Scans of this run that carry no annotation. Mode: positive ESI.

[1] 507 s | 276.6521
Mz = { 275.108, 268.013, 267.249, 242.994, 229.994, 221.112, 205.941, 172.910, 172.107, 167.037, 162.941, 112.989, 105.110, 86.104 };
rel_int = { 81, 51, 46, 40, 43, 41, 50, 44, 40, 59, 44, 100, 40, 41 };

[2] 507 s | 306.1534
Mz = { 297.133, 288.922, 277.150, 268.805, 247.169, 228.980, 220.032, 216.910, 213.949, 203.103, 184.075, 180.956, 162.947, 104.105 };
rel_int = { 43, 27, 100, 34, 30, 39, 39, 28, 47, 31, 44, 38, 51, 47 };

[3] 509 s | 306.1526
Mz = { 304.304, 297.136, 295.027, 286.158, 277.146, 276.871, 267.840, 257.027, 240.102, 239.246, 184.075, 181.953, 180.960, 85.102 };
rel_int = { 39, 33, 35, 72, 89, 34, 37, 35, 41, 55, 100, 40, 37, 51 };

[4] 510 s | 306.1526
Mz = { 301.924, 285.952, 283.253, 277.155, 254.160, 240.097, 237.895, 198.085, 184.072, 183.947, 163.211, 137.964, 127.151, 93.072 };
rel_int = { 55, 50, 65, 60, 53, 100, 50, 56, 61, 66, 56, 58, 44, 58 };

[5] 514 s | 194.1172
Mz = { 194.115, 177.012, 171.089, 170.945, 169.991, 160.088, 156.005, 141.953, 137.096, 136.046, 135.044, 134.072, 126.965, 89.061 };
rel_int = { 100, 6, 11, 10, 7, 13, 14, 9, 16, 8, 58, 10, 15, 21 };

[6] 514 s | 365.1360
Mz = { 365.136, 359.899, 358.940, 343.963, 338.047, 337.090, 336.882, 331.369, 309.272, 302.973, 223.072, 185.081, 163.959, 134.990 };
rel_int = { 100, 9, 8, 13, 13, 8, 9, 8, 10, 9, 9, 9, 9, 8 };

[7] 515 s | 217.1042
Mz = { 217.103, 212.995, 199.892, 193.975, 192.955, 176.949, 157.973, 156.891, 148.006, 135.926, 133.967, 133.928, 132.972, 115.999 };
rel_int = { 100, 8, 9, 9, 7, 14, 7, 13, 7, 11, 9, 16, 7, 7 };

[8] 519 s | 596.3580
Mz = { 596.355, 546.711, 247.252, 185.078, 184.073, 125.001, 105.101 };
rel_int = { 76, 2, 2, 5, 100, 9, 2 };

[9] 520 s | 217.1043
Mz = { 217.103, 209.988, 199.039, 176.977, 174.991, 174.958, 172.099, 160.040, 158.008, 156.933, 151.940, 135.926, 133.928, 74.931 };
rel_int = { 100, 7, 8, 7, 14, 16, 10, 7, 9, 9, 7, 9, 20, 6 };

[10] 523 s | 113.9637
Mz = { 113.964, 111.039, 108.011, 100.948, 99.948, 90.001 };
rel_int = { 100, 9, 24, 13, 10, 13 };

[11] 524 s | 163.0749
Mz = { 163.077, 159.003, 150.063, 147.095, 141.012, 135.082, 135.058, 113.037, 105.036, 95.085, 80.942 };
rel_int = { 100, 12, 16, 10, 7, 8, 11, 9, 38, 8, 6 };

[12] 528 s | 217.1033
Mz = { 217.104, 209.976, 194.003, 188.009, 176.986, 158.006, 156.884, 149.991, 142.952, 135.926, 133.931, 127.108, 113.958, 94.072 };
rel_int = { 100, 5, 11, 6, 6, 6, 6, 5, 5, 20, 19, 5, 6, 7 };

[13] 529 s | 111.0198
Mz = { 109.017, 108.959, 100.011, 99.017, 98.001, 97.009, 96.009, 91.008, 90.009, 88.004, 87.004, 83.999, 78.999, 77.997 };
rel_int = { 17, 6, 13, 31, 15, 70, 5, 6, 15, 52, 100, 8, 12, 36 };

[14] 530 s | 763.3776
Mz = { 464.328, 423.232, 422.236, 421.231, 421.177, 421.081, 420.192, 419.182, 366.154, 365.140, 321.146, 184.071, 146.980, 120.966 };
rel_int = { 4, 5, 32, 100, 5, 3, 5, 27, 3, 8, 9, 26, 5, 3 };

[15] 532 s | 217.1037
Mz = { 217.106, 205.991, 205.122, 194.957, 185.008, 179.144, 176.988, 176.945, 174.957, 173.142, 151.939, 135.927, 135.082, 133.928 };
rel_int = { 100, 12, 12, 8, 8, 12, 10, 10, 13, 15, 15, 14, 9, 23 };

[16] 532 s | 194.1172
Mz = { 194.120, 180.015, 176.035, 172.983, 170.947, 166.924, 166.876, 163.025, 160.924, 154.951, 135.049, 133.931, 133.066, 115.967 };
rel_int = { 100, 5, 6, 6, 7, 8, 9, 7, 6, 7, 13, 7, 6, 6 };

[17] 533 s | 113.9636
Mz = { 113.963, 110.016, 108.016, 90.957, 90.000, 89.949 };
rel_int = { 100, 15, 12, 8, 8, 6 };

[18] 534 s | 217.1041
Mz = { 217.103, 194.950, 182.105, 176.971, 176.948, 174.983, 174.962, 174.906, 174.100, 166.987, 163.114, 142.989, 134.958, 133.930 };
rel_int = { 100, 12, 10, 7, 10, 8, 13, 9, 7, 8, 8, 8, 9, 20 };

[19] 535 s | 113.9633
Mz = { 113.962, 109.008, 100.941, 92.948, 90.945, 90.001 };
rel_int = { 100, 17, 16, 11, 38, 17 };

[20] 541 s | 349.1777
Mz = { 349.174, 347.652, 347.255, 347.221, 330.669, 201.078, 184.071, 181.012, 159.123, 136.060, 117.957, 89.059, 85.055, 83.021 };
rel_int = { 100, 9, 11, 9, 8, 9, 8, 12, 12, 9, 11, 10, 9, 8 };

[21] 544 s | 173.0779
Mz = { 173.079, 169.954, 163.972, 158.977, 155.958, 150.966, 149.941, 146.889, 142.945, 132.957, 131.954, 131.927, 118.966, 103.949 };
rel_int = { 100, 9, 12, 12, 11, 8, 30, 9, 9, 9, 10, 16, 7, 8 };

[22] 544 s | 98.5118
Mz = { 97.010, 89.009, 88.004, 87.093, 87.005, 86.116, 81.942, 79.004, 78.000 };
rel_int = { 95, 39, 68, 56, 98, 44, 35, 68, 100 };

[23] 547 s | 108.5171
Mz = { 107.016, 105.014, 97.999, 96.006, 95.009 };
rel_int = { 85, 75, 83, 100, 70 };

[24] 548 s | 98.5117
Mz = { 97.004, 96.009, 87.005, 86.008 };
rel_int = { 100, 65, 51, 25 };

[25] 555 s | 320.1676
Mz = { 318.235, 316.021, 311.163, 308.801, 297.894, 291.170, 281.809, 275.094, 240.116, 184.073, 135.006, 131.001, 107.086, 86.099 };
rel_int = { 33, 58, 41, 37, 34, 92, 49, 32, 46, 100, 58, 33, 33, 42 };

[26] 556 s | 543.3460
Mz = { 531.315, 529.369, 488.274, 487.277, 394.768, 386.461, 341.308, 291.229, 267.273, 184.073, 146.984, 133.084, 104.107, 86.097 };
rel_int = { 6, 6, 23, 100, 5, 4, 12, 4, 5, 17, 5, 7, 43, 5 };

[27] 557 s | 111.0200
Mz = { 111.019, 109.020, 106.015, 99.010, 97.096, 97.009, 96.010, 88.005, 87.004, 78.999, 78.000 };
rel_int = { 4, 17, 39, 21, 4, 67, 44, 32, 100, 14, 10 };

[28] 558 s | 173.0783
Mz = { 173.078, 161.049, 156.889, 149.961, 148.056, 133.928, 131.927, 129.980, 125.963, 101.069 };
rel_int = { 100, 8, 6, 16, 17, 13, 15, 7, 8, 15 };

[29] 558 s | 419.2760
Mz = { 419.277, 403.255, 398.118, 381.335, 379.966, 360.676, 352.856, 351.179, 344.924, 342.190, 304.845, 248.904, 230.964, 160.073 };
rel_int = { 100, 6, 6, 8, 8, 6, 7, 6, 7, 8, 6, 7, 7, 7 };

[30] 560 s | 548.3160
Mz = { 546.401, 546.355, 537.005, 487.278, 461.268, 443.258, 394.776, 341.306, 308.085, 207.996, 184.073, 162.908, 139.112, 127.133 };
rel_int = { 37, 100, 26, 36, 56, 28, 24, 31, 33, 37, 80, 19, 59, 18 };

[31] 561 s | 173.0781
Mz = { 173.080, 155.974, 154.967, 142.946, 141.954, 140.971, 133.933, 131.951, 131.929, 129.091, 124.943, 112.007, 110.972, 90.906 };
rel_int = { 100, 11, 11, 10, 9, 11, 19, 8, 14, 12, 14, 9, 9, 12 };

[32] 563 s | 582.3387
Mz = { 582.337, 580.390, 580.234, 558.647, 557.948, 527.802, 497.012, 442.334, 441.320, 215.942, 184.073, 176.062, 142.027, 109.103 };
rel_int = { 100, 15, 27, 18, 15, 16, 15, 16, 82, 15, 42, 15, 20, 15 };

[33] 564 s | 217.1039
Mz = { 217.103, 202.002, 176.952, 175.986, 174.955, 161.931, 156.085, 151.942, 142.952, 135.924, 133.968, 133.929, 132.953, 80.941 };
rel_int = { 100, 9, 16, 11, 14, 9, 10, 17, 10, 10, 8, 22, 10, 10 };

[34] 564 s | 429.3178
Mz = { 429.321, 389.841, 388.929, 383.183, 368.002, 343.064, 318.952, 312.119, 310.070, 265.964, 258.932, 248.059, 235.898, 198.905 };
rel_int = { 100, 7, 5, 5, 7, 10, 8, 6, 8, 6, 5, 6, 5, 5 };

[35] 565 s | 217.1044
Mz = { 217.103, 195.027, 194.989, 192.873, 190.985, 175.000, 174.961, 172.114, 153.942, 150.968, 135.920, 133.929, 132.968, 125.032 };
rel_int = { 100, 8, 5, 7, 5, 8, 12, 6, 5, 5, 5, 13, 7, 5 };

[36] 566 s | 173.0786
Mz = { 173.078, 151.939, 149.939, 149.013, 143.976, 142.954, 133.924, 132.927, 132.889, 131.929, 130.060, 118.968, 81.976 };
rel_int = { 100, 4, 8, 7, 14, 7, 6, 5, 8, 22, 17, 5, 6 };

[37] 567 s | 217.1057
Mz = { 217.103, 205.125, 196.114, 194.020, 192.909, 191.969, 174.953, 169.787, 167.016, 151.940, 137.929, 135.926, 133.972, 97.990 };
rel_int = { 100, 10, 9, 10, 14, 9, 11, 13, 8, 15, 11, 20, 10, 9 };

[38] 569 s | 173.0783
Mz = { 173.077, 167.975, 167.016, 163.972, 155.973, 149.940, 132.960, 131.932, 130.966, 130.064, 126.969, 118.913 };
rel_int = { 100, 9, 7, 10, 7, 6, 9, 10, 9, 6, 5, 5 };

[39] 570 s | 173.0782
Mz = { 173.080, 165.004, 151.965, 149.943, 133.930, 132.958, 132.002, 131.930, 116.967, 115.021, 90.903 };
rel_int = { 100, 9, 6, 18, 6, 9, 11, 30, 10, 6, 6 };

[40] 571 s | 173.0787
Mz = { 173.077, 167.970, 167.950, 160.096, 150.943, 149.941, 131.930, 131.906, 130.061, 110.914, 90.949, 85.040 };
rel_int = { 100, 12, 7, 6, 10, 4, 6, 7, 12, 7, 8, 5 };

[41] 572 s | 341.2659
Mz = { 341.267, 320.117, 301.972, 283.983, 244.863, 240.278, 225.081, 214.095, 209.943, 209.044, 171.004, 150.011, 136.931, 101.004 };
rel_int = { 100, 7, 9, 7, 9, 6, 7, 6, 7, 8, 8, 8, 7, 7 };

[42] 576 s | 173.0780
Mz = { 173.078, 167.973, 154.973, 150.904, 149.958, 149.940, 146.997, 144.034, 133.932, 132.958, 131.926, 130.057, 128.971, 127.038 };
rel_int = { 100, 10, 9, 16, 11, 12, 7, 14, 27, 16, 21, 5, 13, 9 };

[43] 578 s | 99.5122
Mz = { 97.011, 88.005, 87.007, 79.001 };
rel_int = { 51, 100, 29, 98 };

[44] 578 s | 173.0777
Mz = { 173.080, 167.951, 161.969, 154.968, 150.957, 149.945, 140.952, 133.925, 131.930, 127.966, 118.069, 113.941, 103.949 };
rel_int = { 100, 10, 10, 8, 7, 20, 7, 9, 16, 9, 8, 11, 4 };

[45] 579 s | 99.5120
Mz = { 97.013, 96.009, 92.089, 88.003, 87.005 };
rel_int = { 62, 64, 34, 88, 100 };

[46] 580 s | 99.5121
Mz = { 97.028, 97.011, 96.009, 89.000, 88.022, 88.003, 87.003, 86.004, 83.001, 79.996, 78.999, 77.997 };
rel_int = { 19, 65, 36, 8, 20, 41, 100, 19, 24, 21, 19, 20 };

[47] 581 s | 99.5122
Mz = { 97.009, 96.009, 94.024, 88.003, 84.050, 78.999 };
rel_int = { 100, 45, 14, 35, 23, 10 };

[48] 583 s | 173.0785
Mz = { 173.078, 167.970, 166.938, 154.967, 151.929, 149.960, 149.943, 147.984, 133.962, 133.931, 131.974, 131.930, 131.030, 125.976 };
rel_int = { 100, 14, 10, 19, 6, 4, 6, 7, 9, 34, 6, 28, 9, 8 };

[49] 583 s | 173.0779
Mz = { 173.078, 162.070, 151.050, 150.974, 141.069, 140.034, 133.933, 131.948, 131.930, 118.073, 112.039 };
rel_int = { 100, 5, 7, 13, 8, 6, 8, 6, 8, 8, 10 };

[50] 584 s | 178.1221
Mz = { 178.120, 164.931, 160.886, 158.973, 155.947, 153.944, 136.950, 135.927, 133.974, 122.944, 119.049, 118.937, 91.052, 74.959 };
rel_int = { 100, 11, 17, 7, 7, 12, 5, 7, 9, 14, 31, 7, 21, 10 };

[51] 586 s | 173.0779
Mz = { 173.080, 167.971, 163.972, 155.107, 154.056, 149.941, 133.928, 132.957, 131.928, 116.968, 89.905 };
rel_int = { 100, 8, 14, 9, 8, 16, 9, 23, 9, 6, 5 };

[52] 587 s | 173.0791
Mz = { 173.078, 154.000, 149.942, 143.975, 142.949, 141.953, 132.961, 131.932, 108.959, 89.901 };
rel_int = { 100, 11, 32, 8, 15, 11, 13, 22, 12, 9 };

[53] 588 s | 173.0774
Mz = { 173.076, 161.935, 151.936, 149.935, 143.029, 141.955, 141.046, 132.928, 132.038, 131.931, 130.965, 130.062, 125.965, 125.935 };
rel_int = { 100, 12, 8, 7, 14, 6, 16, 6, 8, 34, 22, 29, 20, 18 };

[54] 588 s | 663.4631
Mz = { 663.467, 660.522, 626.700, 532.743, 479.332, 422.879, 360.845, 277.238, 240.146, 190.969, 184.072, 163.080, 136.063, 125.000 };
rel_int = { 100, 5, 5, 4, 8, 4, 4, 4, 5, 3, 28, 3, 3, 4 };

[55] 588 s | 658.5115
Mz = { 658.508, 531.251, 459.284, 422.798, 400.247, 382.142, 376.189, 184.885, 184.073, 177.112, 163.015, 137.127, 133.085, 86.065 };
rel_int = { 100, 14, 41, 16, 12, 18, 12, 17, 44, 15, 12, 15, 40, 17 };

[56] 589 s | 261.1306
Mz = { 261.131, 245.872, 222.977, 219.033, 218.981, 218.146, 215.948, 204.005, 200.065, 179.950, 137.960, 117.979, 105.061, 97.988 };
rel_int = { 100, 8, 8, 10, 11, 12, 10, 9, 13, 8, 9, 12, 9, 8 };

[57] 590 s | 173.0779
Mz = { 173.078, 155.978, 150.967, 149.940, 145.079, 132.942, 131.977, 131.955, 131.930, 131.915, 125.963, 116.978, 101.070, 89.901 };
rel_int = { 100, 9, 11, 7, 10, 13, 9, 12, 19, 7, 6, 12, 10, 8 };

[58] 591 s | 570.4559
Mz = { 570.455, 568.198, 553.421, 544.814, 544.107, 510.199, 478.320, 416.243, 410.779, 387.911, 371.228, 265.163, 133.084, 89.061 };
rel_int = { 100, 14, 19, 14, 13, 13, 13, 14, 15, 14, 85, 13, 52, 41 };

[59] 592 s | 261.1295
Mz = { 261.131, 258.933, 255.912, 243.883, 235.869, 211.063, 209.003, 207.149, 201.077, 181.155, 155.971, 140.972, 139.884, 79.054 };
rel_int = { 100, 8, 8, 7, 11, 10, 8, 9, 7, 9, 8, 8, 8, 9 };

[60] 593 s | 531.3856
Mz = { 531.387, 499.752, 492.143, 489.199, 463.070, 440.734, 319.185, 278.824, 273.923, 223.957, 192.955, 172.990, 143.088, 137.068 };
rel_int = { 100, 7, 8, 8, 9, 8, 12, 10, 13, 7, 9, 7, 10, 9 };

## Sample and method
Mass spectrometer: maXis
Sample: run type: pooled QC
Project: CalTech murine model autism study
Tags: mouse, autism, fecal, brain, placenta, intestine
